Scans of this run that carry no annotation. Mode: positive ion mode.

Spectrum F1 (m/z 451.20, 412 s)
107.086 [24], 119.086 [24], 133.101 [20], 159.117 [22], 171.117 [22]
173.096 [23], 211.112 [26], 267.139 [25], 271.133 [22], 285.148 [24]
313.143 [21], 327.159 [31], 355.154 [27], 373.166 [21], 415.174 [22]
433.188 [36], 447.346 [31], 451.200 [100]

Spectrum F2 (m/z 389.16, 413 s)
237.127 [5], 241.123 [6], 265.122 [6], 265.158 [7], 269.116 [6]
283.133 [9], 297.148 [6], 311.128 [7], 311.164 [8], 325.144 [6]
325.180 [11], 329.138 [7], 343.154 [8], 343.192 [8], 353.176 [6]
371.146 [12], 371.186 [9], 389.158 [100]

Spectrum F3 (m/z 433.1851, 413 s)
145.101 [7], 157.101 [7], 225.127 [8], 237.128 [7], 281.154 [8]
309.148 [7], 327.159 [10], 341.176 [9], 351.159 [8], 355.155 [10]
369.170 [11], 383.149 [7], 387.181 [10], 397.163 [8], 397.204 [7]
401.161 [9], 415.173 [18], 433.185 [100]

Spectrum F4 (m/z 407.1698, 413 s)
241.123 [14], 255.138 [11], 269.117 [11], 283.133 [14], 287.128 [12]
297.148 [11], 301.143 [11], 311.164 [16], 329.138 [16], 343.154 [16]
343.188 [12], 347.149 [11], 361.165 [12], 371.187 [14], 375.143 [15]
389.154 [20], 389.197 [11], 407.169 [100]

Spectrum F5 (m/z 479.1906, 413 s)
93.070 [9], 107.086 [9], 109.065 [9], 121.101 [9], 135.081 [10]
157.101 [9], 159.080 [10], 161.096 [8], 171.117 [10], 173.097 [9]
253.122 [9], 295.133 [10], 373.166 [9], 401.161 [11], 447.163 [9]
447.346 [9], 461.171 [14], 479.196 [100]

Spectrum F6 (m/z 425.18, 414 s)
119.086 [75], 157.101 [68], 161.097 [82], 173.097 [72], 187.112 [71]
213.092 [86], 227.108 [81], 269.117 [80], 283.133 [74], 287.128 [83]
297.113 [73], 301.144 [74], 315.122 [93], 329.138 [89], 347.149 [100]
375.144 [68], 389.160 [71], 407.166 [83]

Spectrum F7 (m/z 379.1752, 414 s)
133.101 [27], 157.101 [27], 171.117 [25], 213.128 [33], 241.122 [31]
255.138 [34], 269.154 [32], 273.148 [34], 283.133 [36], 287.164 [31]
297.148 [33], 301.143 [48], 315.159 [55], 319.155 [29], 333.170 [48]
343.155 [38], 361.165 [67], 379.175 [100]

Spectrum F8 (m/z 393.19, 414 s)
199.111 [36], 227.107 [42], 227.143 [36], 241.123 [45], 269.121 [39]
269.152 [56], 287.128 [41], 287.164 [39], 297.148 [50], 301.143 [39]
315.122 [49], 315.159 [62], 329.175 [48], 333.137 [37], 357.170 [54]
375.139 [48], 375.184 [69], 393.192 [100]

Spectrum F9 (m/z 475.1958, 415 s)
95.049 [6], 95.086 [6], 109.065 [11], 121.065 [5], 121.101 [5]
135.081 [9], 137.060 [10], 145.101 [5], 159.080 [5], 161.097 [6]
173.097 [10], 305.152 [8], 351.157 [8], 443.173 [6], 447.349 [11]
457.181 [12], 457.230 [8], 475.197 [100]

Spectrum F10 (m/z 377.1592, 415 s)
225.128 [11], 229.122 [11], 253.123 [11], 257.118 [13], 271.133 [15]
271.164 [13], 285.149 [13], 299.127 [15], 299.164 [12], 313.143 [15]
313.179 [15], 317.139 [13], 331.158 [14], 331.184 [13], 341.176 [12]
359.146 [19], 359.187 [17], 377.158 [100]

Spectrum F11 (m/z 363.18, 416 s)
121.101 [26], 171.117 [31], 187.111 [25], 211.112 [25], 215.107 [30]
229.123 [25], 243.101 [26], 243.137 [28], 257.153 [31], 271.169 [49]
285.148 [36], 299.164 [69], 303.158 [32], 317.138 [29], 317.175 [51]
327.159 [37], 345.170 [78], 363.180 [100]

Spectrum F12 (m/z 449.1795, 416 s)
107.086 [7], 121.101 [6], 157.102 [6], 171.117 [7], 225.128 [6]
265.123 [6], 311.129 [8], 325.145 [8], 325.181 [7], 353.177 [7]
371.187 [7], 385.161 [9], 389.161 [6], 417.153 [10], 431.166 [7]
431.217 [9], 447.348 [9], 449.180 [100]

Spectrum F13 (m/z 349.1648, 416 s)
157.102 [22], 159.117 [21], 171.117 [20], 173.096 [19], 187.112 [19]
229.122 [27], 243.138 [35], 257.154 [36], 267.138 [20], 271.133 [32]
285.148 [44], 289.144 [23], 303.159 [45], 313.143 [32], 313.179 [21]
331.154 [60], 331.191 [22], 349.165 [100]

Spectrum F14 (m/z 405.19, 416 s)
145.102 [18], 171.117 [18], 211.112 [18], 215.107 [18], 267.138 [18]
281.153 [24], 285.149 [20], 299.127 [22], 313.144 [21], 327.159 [29]
341.175 [38], 345.172 [16], 359.148 [19], 359.186 [27], 369.170 [25]
373.128 [19], 387.181 [59], 405.192 [100]

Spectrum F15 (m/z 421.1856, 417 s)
133.101 [15], 171.117 [14], 255.138 [14], 269.152 [14], 297.148 [18]
311.164 [17], 315.159 [14], 325.144 [19], 329.175 [14], 339.158 [14]
343.155 [25], 357.170 [26], 361.166 [16], 375.181 [19], 385.161 [18]
389.164 [22], 403.173 [27], 421.187 [100]

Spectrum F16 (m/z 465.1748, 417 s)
109.065 [8], 145.101 [7], 189.091 [7], 255.138 [8], 299.128 [8]
309.148 [8], 327.160 [7], 341.137 [8], 341.175 [8], 383.186 [9]
387.142 [7], 387.180 [8], 401.197 [7], 429.191 [8], 433.149 [8]
447.208 [14], 447.346 [11], 465.169 [100]

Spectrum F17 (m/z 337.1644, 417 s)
157.101 [17], 159.118 [18], 161.096 [17], 171.117 [22], 185.133 [16]
199.111 [16], 213.128 [27], 217.123 [20], 231.138 [34], 245.154 [19]
255.138 [16], 259.133 [100], 273.148 [37], 291.159 [27], 301.143 [30]
302.146 [16], 319.154 [70], 337.165 [54]

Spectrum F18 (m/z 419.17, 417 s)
157.102 [6], 225.128 [6], 253.123 [7], 267.137 [6], 281.153 [6]
295.168 [6], 323.163 [6], 327.159 [7], 337.180 [7], 341.138 [6]
341.175 [8], 355.153 [6], 355.190 [11], 383.187 [6], 387.141 [7]
401.150 [10], 401.204 [12], 419.168 [100]

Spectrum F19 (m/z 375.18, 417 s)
157.101 [12], 183.117 [12], 197.133 [11], 199.112 [12], 209.133 [12]
255.138 [20], 269.154 [17], 283.133 [12], 283.169 [13], 297.148 [17]
311.164 [28], 315.159 [14], 329.138 [13], 329.176 [26], 339.160 [18]
357.132 [13], 357.171 [33], 375.180 [100]

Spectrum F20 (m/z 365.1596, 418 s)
157.101 [23], 171.117 [25], 199.112 [26], 227.107 [24], 231.138 [23]
241.122 [27], 255.138 [24], 259.133 [27], 273.148 [29], 287.128 [34]
301.143 [33], 301.179 [34], 305.137 [25], 319.154 [34], 329.174 [29]
347.149 [39], 347.186 [33], 365.158 [100]

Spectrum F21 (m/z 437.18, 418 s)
107.086 [11], 239.107 [13], 253.123 [13], 271.133 [12], 285.149 [12]
295.133 [10], 299.127 [11], 313.143 [15], 341.138 [13], 341.176 [10]
359.145 [12], 373.164 [13], 373.203 [13], 377.160 [11], 391.175 [11]
405.153 [14], 419.159 [13], 437.184 [100]

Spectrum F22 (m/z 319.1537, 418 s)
157.102 [11], 171.117 [12], 185.132 [13], 195.117 [11], 199.112 [29]
213.128 [34], 227.143 [19], 239.143 [11], 241.122 [56], 255.138 [59]
257.154 [11], 259.097 [19], 259.133 [35], 273.149 [24], 283.133 [22]
301.143 [100], 301.178 [12], 319.154 [60]

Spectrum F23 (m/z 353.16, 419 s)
145.101 [25], 187.111 [27], 204.102 [24], 215.107 [29], 229.122 [33]
233.117 [26], 243.102 [24], 247.132 [30], 257.117 [24], 275.128 [48]
289.143 [27], 289.179 [26], 293.138 [24], 317.142 [29], 317.169 [27]
321.134 [24], 335.148 [46], 353.159 [100]

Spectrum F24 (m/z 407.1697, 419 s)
119.085 [10], 241.122 [14], 255.138 [15], 269.117 [12], 283.133 [12]
301.143 [13], 325.181 [11], 329.138 [16], 329.175 [11], 343.155 [18]
343.191 [13], 347.150 [11], 361.162 [12], 371.188 [12], 375.144 [17]
389.153 [16], 389.202 [16], 407.169 [100]

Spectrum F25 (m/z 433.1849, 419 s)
145.102 [41], 157.102 [50], 161.097 [41], 195.117 [41], 197.133 [43]
239.143 [40], 281.153 [50], 295.132 [62], 309.148 [47], 327.160 [57]
341.176 [50], 355.154 [49], 369.169 [58], 387.182 [54], 397.165 [42]
397.202 [41], 401.160 [47], 415.171 [100]

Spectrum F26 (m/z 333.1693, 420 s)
145.101 [19], 157.101 [23], 171.117 [45], 183.117 [19], 185.133 [21]
217.086 [31], 227.144 [27], 241.123 [23], 241.159 [26], 251.143 [21]
255.139 [24], 269.153 [56], 273.148 [21], 287.164 [91], 297.148 [44]
301.113 [21], 315.159 [65], 333.170 [100]

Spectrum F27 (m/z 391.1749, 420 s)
149.024 [100], 173.096 [10], 211.112 [11], 225.128 [11], 239.143 [11]
267.138 [13], 281.154 [9], 285.149 [14], 295.133 [12], 299.164 [10]
313.143 [13], 327.159 [16], 345.170 [19], 355.152 [9], 359.149 [11]
373.164 [25], 373.203 [10], 391.174 [81]

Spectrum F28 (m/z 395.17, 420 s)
157.101 [22], 215.107 [30], 229.122 [33], 243.139 [24], 257.118 [36]
271.133 [38], 289.143 [32], 299.127 [33], 303.123 [23], 303.159 [27]
317.139 [49], 331.154 [33], 345.133 [22], 349.165 [23], 359.147 [25]
363.144 [31], 377.157 [36], 395.173 [100]

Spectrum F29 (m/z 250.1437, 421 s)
94.065 [2], 97.065 [16], 134.097 [6], 148.112 [2], 162.092 [8]
162.128 [6], 172.112 [4], 176.107 [2], 190.123 [35], 191.130 [5]
232.134 [2], 250.144 [100]

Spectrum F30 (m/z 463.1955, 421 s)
107.086 [100], 109.065 [80], 135.080 [69], 145.101 [65], 157.101 [68]
171.117 [65], 173.096 [82], 175.076 [67], 187.112 [68], 211.112 [73]
269.117 [65], 311.163 [78], 325.144 [79], 367.155 [75], 385.164 [88]
431.171 [84], 445.182 [86], 447.347 [65]

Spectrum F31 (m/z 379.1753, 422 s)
157.102 [28], 171.116 [29], 213.127 [39], 241.122 [36], 255.139 [34]
269.152 [26], 273.149 [31], 283.133 [37], 287.165 [30], 297.148 [31]
301.143 [58], 315.159 [55], 319.154 [34], 333.170 [37], 343.155 [47]
347.151 [29], 361.165 [61], 379.175 [100]

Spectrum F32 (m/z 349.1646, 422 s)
157.102 [20], 171.117 [25], 173.096 [20], 183.117 [19], 197.133 [23]
229.123 [28], 243.138 [34], 257.153 [34], 271.133 [31], 285.148 [46]
285.184 [20], 289.143 [19], 303.159 [54], 313.143 [22], 313.180 [20]
331.154 [51], 331.191 [30], 349.164 [100]

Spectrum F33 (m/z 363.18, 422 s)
171.117 [32], 187.112 [22], 197.133 [23], 211.112 [21], 225.128 [24]
239.144 [30], 243.139 [27], 257.117 [23], 257.154 [34], 271.133 [27]
271.167 [34], 285.149 [32], 299.164 [69], 303.159 [31], 317.175 [47]
327.159 [45], 345.171 [73], 363.181 [100]

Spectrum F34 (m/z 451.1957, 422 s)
109.065 [16], 119.086 [16], 199.112 [13], 227.107 [13], 241.122 [13]
253.123 [13], 299.128 [14], 309.148 [14], 313.143 [19], 341.176 [13]
355.153 [20], 373.164 [16], 401.160 [13], 405.193 [13], 419.129 [13]
433.185 [18], 447.347 [16], 451.197 [100]

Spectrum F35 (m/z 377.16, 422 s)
157.101 [14], 225.128 [14], 229.123 [12], 253.123 [11], 257.118 [12]
271.133 [19], 285.148 [16], 299.128 [15], 299.164 [12], 313.143 [15]
313.180 [18], 331.153 [19], 331.191 [16], 341.175 [15], 345.133 [11]
359.148 [20], 359.187 [19], 377.158 [100]

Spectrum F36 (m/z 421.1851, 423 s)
107.085 [73], 173.096 [68], 229.121 [63], 267.137 [71], 285.110 [74]
285.146 [66], 299.124 [84], 299.161 [72], 327.158 [79], 331.152 [70]
341.172 [77], 345.136 [79], 345.170 [89], 359.183 [92], 377.153 [67]
387.183 [75], 391.134 [100], 405.189 [82]

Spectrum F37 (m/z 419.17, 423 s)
209.132 [6], 225.128 [6], 237.127 [6], 267.137 [7], 295.132 [6]
313.143 [7], 323.164 [7], 327.159 [7], 340.104 [8], 341.137 [7]
341.174 [8], 355.154 [8], 355.190 [7], 373.202 [6], 383.186 [7]
401.151 [12], 401.206 [11], 419.167 [100]

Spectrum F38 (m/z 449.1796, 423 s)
119.086 [8], 133.101 [7], 145.102 [7], 171.117 [7], 173.096 [10]
187.112 [7], 209.134 [7], 237.129 [8], 241.124 [9], 265.123 [7]
339.162 [7], 371.151 [10], 385.166 [8], 413.198 [8], 417.157 [9]
431.170 [10], 431.213 [9], 449.182 [100]

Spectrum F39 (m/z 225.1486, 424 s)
85.065 [6], 93.070 [7], 95.086 [11], 99.044 [6], 107.086 [15]
109.101 [100], 113.060 [7], 119.086 [8], 121.101 [21], 131.086 [8]
147.117 [20], 149.096 [29], 161.132 [10], 165.091 [15], 165.128 [14]
189.127 [17], 207.138 [28], 225.149 [33]

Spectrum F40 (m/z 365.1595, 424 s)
159.117 [20], 171.117 [24], 199.112 [29], 227.107 [26], 241.123 [26]
245.117 [24], 259.133 [28], 273.149 [20], 287.128 [24], 287.164 [24]
301.143 [30], 301.180 [26], 305.138 [25], 319.154 [26], 329.175 [26]
347.149 [34], 347.187 [33], 365.158 [100]

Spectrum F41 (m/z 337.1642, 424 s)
157.102 [32], 173.095 [30], 185.132 [39], 187.112 [32], 189.091 [33]
199.112 [34], 213.128 [39], 217.122 [44], 231.138 [57], 245.117 [32]
245.154 [47], 259.132 [59], 273.149 [84], 277.144 [46], 291.159 [53]
301.143 [53], 319.154 [89], 337.164 [100]

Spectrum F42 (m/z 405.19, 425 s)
133.101 [15], 157.102 [16], 171.117 [16], 239.107 [19], 281.154 [23]
295.169 [15], 299.164 [23], 309.148 [18], 313.180 [17], 327.159 [23]
341.175 [25], 345.170 [18], 359.188 [24], 369.169 [19], 373.125 [21]
387.142 [16], 387.182 [41], 405.192 [100]

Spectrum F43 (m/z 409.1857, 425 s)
107.086 [52], 157.101 [54], 199.112 [53], 211.112 [53], 225.128 [55]
229.122 [56], 243.139 [57], 257.117 [53], 267.138 [53], 271.133 [73]
285.148 [89], 299.127 [73], 313.143 [78], 331.154 [99], 345.170 [82]
359.147 [54], 373.163 [62], 391.177 [100]

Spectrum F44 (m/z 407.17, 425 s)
241.123 [10], 269.117 [10], 283.133 [12], 283.169 [10], 301.143 [10]
311.127 [10], 315.159 [10], 325.180 [10], 329.138 [14], 329.176 [11]
343.155 [15], 343.192 [11], 347.148 [10], 361.163 [10], 375.144 [20]
389.153 [16], 389.203 [11], 407.169 [100]

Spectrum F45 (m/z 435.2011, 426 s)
109.065 [58], 119.086 [73], 133.101 [63], 157.101 [60], 171.117 [61]
269.153 [62], 283.133 [62], 297.148 [66], 311.164 [63], 339.159 [75]
357.171 [58], 371.186 [95], 385.168 [66], 389.197 [62], 399.180 [58]
403.184 [63], 417.150 [59], 417.195 [100]

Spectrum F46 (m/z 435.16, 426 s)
119.086 [9], 135.080 [8], 173.096 [7], 217.179 [10], 229.123 [7]
251.106 [7], 283.132 [7], 293.154 [7], 297.147 [8], 311.163 [11]
329.175 [10], 339.159 [9], 353.175 [7], 357.171 [10], 371.188 [14]
399.181 [7], 417.191 [11], 435.157 [100]

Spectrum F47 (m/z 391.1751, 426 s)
149.024 [100], 167.034 [10], 211.113 [9], 225.128 [9], 253.124 [9]
257.153 [10], 267.138 [9], 271.133 [10], 285.148 [16], 299.164 [11]
313.143 [15], 327.159 [17], 345.171 [17], 355.155 [9], 355.192 [11]
373.162 [18], 373.206 [9], 391.174 [77]

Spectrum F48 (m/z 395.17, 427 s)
171.117 [36], 201.091 [31], 213.128 [30], 215.107 [30], 229.122 [33]
243.139 [35], 257.119 [34], 271.133 [43], 289.143 [36], 299.128 [45]
317.139 [58], 331.154 [37], 335.149 [36], 345.134 [32], 349.164 [30]
377.158 [46], 377.199 [30], 395.175 [100]

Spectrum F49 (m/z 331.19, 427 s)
161.133 [30], 175.112 [37], 183.116 [28], 187.112 [30], 213.128 [40]
225.128 [42], 229.122 [56], 231.138 [57], 243.139 [32], 267.138 [30]
271.133 [32], 271.173 [32], 285.149 [50], 285.185 [71], 295.169 [33]
313.143 [58], 313.180 [65], 331.191 [100]

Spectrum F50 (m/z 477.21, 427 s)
81.070 [21], 107.086 [20], 121.101 [22], 123.081 [20], 135.080 [18]
145.102 [20], 149.096 [24], 173.096 [20], 215.107 [19], 245.117 [18]
325.145 [18], 413.198 [18], 433.181 [22], 441.191 [22], 445.148 [30]
447.348 [26], 459.202 [33], 477.217 [100]

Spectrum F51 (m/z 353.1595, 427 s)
173.096 [19], 187.112 [15], 201.128 [14], 215.107 [21], 229.123 [23]
233.117 [17], 257.117 [16], 261.111 [15], 275.129 [25], 289.145 [16]
289.181 [14], 293.139 [14], 307.155 [13], 317.175 [15], 321.133 [15]
335.150 [18], 335.186 [15], 353.159 [100]

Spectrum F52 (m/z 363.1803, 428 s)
157.101 [25], 171.117 [22], 197.133 [21], 225.127 [27], 229.123 [24]
239.143 [23], 257.118 [24], 257.153 [32], 271.133 [22], 271.169 [32]
281.154 [21], 285.148 [32], 299.164 [48], 303.159 [26], 317.175 [41]
327.159 [39], 345.170 [66], 363.180 [100]

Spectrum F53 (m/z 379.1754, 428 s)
213.128 [26], 227.107 [26], 241.123 [35], 255.138 [43], 259.133 [29]
269.152 [25], 273.148 [29], 283.132 [31], 287.127 [27], 301.143 [45]
315.159 [44], 319.155 [38], 329.138 [30], 333.170 [35], 343.154 [31]
347.150 [33], 361.165 [43], 379.175 [100]

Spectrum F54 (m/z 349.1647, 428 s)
157.102 [21], 183.117 [23], 185.133 [20], 201.128 [21], 225.128 [26]
229.122 [27], 243.138 [34], 257.154 [27], 271.133 [28], 285.149 [36]
285.185 [30], 289.143 [31], 303.159 [42], 303.195 [32], 313.143 [26]
331.154 [56], 331.191 [35], 349.164 [100]

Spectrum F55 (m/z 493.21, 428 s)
95.049 [13], 105.070 [11], 107.085 [12], 109.065 [14], 119.086 [12]
123.081 [10], 145.101 [12], 147.081 [11], 149.096 [11], 161.097 [12]
175.112 [7], 177.092 [7], 197.096 [6], 215.107 [11], 225.128 [6]
447.346 [12], 475.195 [14], 493.206 [100]

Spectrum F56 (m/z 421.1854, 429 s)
195.117 [11], 241.123 [12], 251.143 [13], 255.137 [12], 269.153 [12]
283.132 [13], 297.148 [17], 325.144 [19], 329.175 [13], 343.154 [17]
357.170 [15], 361.164 [12], 371.147 [15], 375.181 [15], 385.160 [14]
389.158 [19], 403.173 [22], 421.186 [100]

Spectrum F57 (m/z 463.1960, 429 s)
95.086 [74], 107.086 [84], 119.086 [74], 123.081 [74], 133.101 [72]
159.081 [72], 159.117 [71], 171.117 [75], 215.107 [84], 227.108 [72]
265.123 [82], 297.148 [87], 339.159 [71], 403.176 [72], 427.173 [78]
431.174 [78], 445.183 [100], 447.346 [74]

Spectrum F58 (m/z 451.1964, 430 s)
83.049 [14], 107.086 [17], 135.081 [17], 145.101 [14], 159.081 [15]
159.117 [15], 171.117 [15], 173.096 [14], 267.138 [15], 313.143 [16]
327.159 [19], 355.155 [20], 373.166 [17], 391.176 [16], 401.160 [16]
433.181 [22], 447.347 [20], 451.198 [100]

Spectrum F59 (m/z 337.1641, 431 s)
157.102 [29], 159.117 [32], 161.097 [30], 171.117 [32], 173.097 [31]
185.132 [30], 203.107 [30], 217.123 [45], 231.138 [52], 245.154 [41]
259.133 [57], 273.148 [73], 277.144 [34], 291.159 [54], 301.143 [46]
319.154 [81], 319.191 [29], 337.164 [100]

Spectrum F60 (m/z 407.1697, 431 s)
215.108 [11], 227.109 [10], 241.123 [10], 269.118 [12], 283.133 [11]
297.148 [12], 301.143 [11], 311.164 [11], 325.180 [10], 329.143 [13]
329.172 [13], 347.150 [11], 361.164 [12], 371.187 [12], 375.143 [17]
389.152 [15], 389.204 [17], 407.169 [100]

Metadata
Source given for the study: environmental samples
MS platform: Q Exactive
Study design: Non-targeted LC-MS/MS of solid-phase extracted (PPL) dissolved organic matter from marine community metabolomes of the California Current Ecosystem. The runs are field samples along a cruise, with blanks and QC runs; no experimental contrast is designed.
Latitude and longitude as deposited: 34.85 N, 121.47 W
Material: seawater dissolved organic matter
Method: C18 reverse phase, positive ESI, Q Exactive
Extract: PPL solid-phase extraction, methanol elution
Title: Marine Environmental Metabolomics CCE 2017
